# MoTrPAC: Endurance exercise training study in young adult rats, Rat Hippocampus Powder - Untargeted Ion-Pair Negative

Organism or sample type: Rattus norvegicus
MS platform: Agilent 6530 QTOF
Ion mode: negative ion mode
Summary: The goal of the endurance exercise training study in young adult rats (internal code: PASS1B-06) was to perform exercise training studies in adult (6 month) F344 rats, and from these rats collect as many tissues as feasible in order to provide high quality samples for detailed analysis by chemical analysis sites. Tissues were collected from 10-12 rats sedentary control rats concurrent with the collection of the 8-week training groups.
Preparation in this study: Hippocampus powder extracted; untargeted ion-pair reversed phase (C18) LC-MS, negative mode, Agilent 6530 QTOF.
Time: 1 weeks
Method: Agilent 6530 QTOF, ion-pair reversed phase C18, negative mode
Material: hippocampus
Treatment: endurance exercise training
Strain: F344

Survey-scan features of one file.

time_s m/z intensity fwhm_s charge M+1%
9 740.937 1.2e3 5 - -
11 632.886 1.3e3 6 - -
13 574.956 1.3e3 8 - -
15 558.957 1.4e3 6 - -
19 310.202 3.4e3 6 - -
20 234.976 2.1e3 16 - -
20 299.008 1.4e3 9 - -
27 476.965 1.3e3 24 - -
28 592.939 1.4e3 27 - -
28 656.946 1.2e3 11 - -
30 510.935 1.3e3 38 - -
32 658.942 1.1e3 20 - -
33 578.924 1.3e3 11 - -
37 698.937 1.2e3 19 - -
38 628.868 1.2e3 26 - -
39 534.923 1.4e3 13 - -
40 532.922 1.5e3 33 - -
40 554.881 1.3e3 24 - -
41 478.981 1.3e3 7 - -
41 552.884 1.3e3 24 - -
41 214.181 1.3e3 15 - -
42 574.951 1.5e3 29 - -
42 720.971 1.2e3 13 - -
42 700.929 1.2e3 23 - -
43 632.885 1.1e3 22 - -
46 634.927 1.1e3 11 - -
47 634.882 1.1e3 17 - -
52 534.917 1.5e3 36 - -
52 656.954 1.3e3 21 - -
53 692.907 1.1e3 9 - -
60 720.970 4.0e3 8 - -
60 644.989 2.9e3 5 - -
61 700.965 3.3e3 7 - -
61 946.997 3.0e3 11 - -
65 968.936 4.2e3 7 - -
65 1150.923 2.7e3 8 - -
65 953.959 2.6e3 8 - -
66 690.957 5.1e3 7 - -
66 496.988 4.3e3 7 - -
66 592.973 3.6e3 6 - -
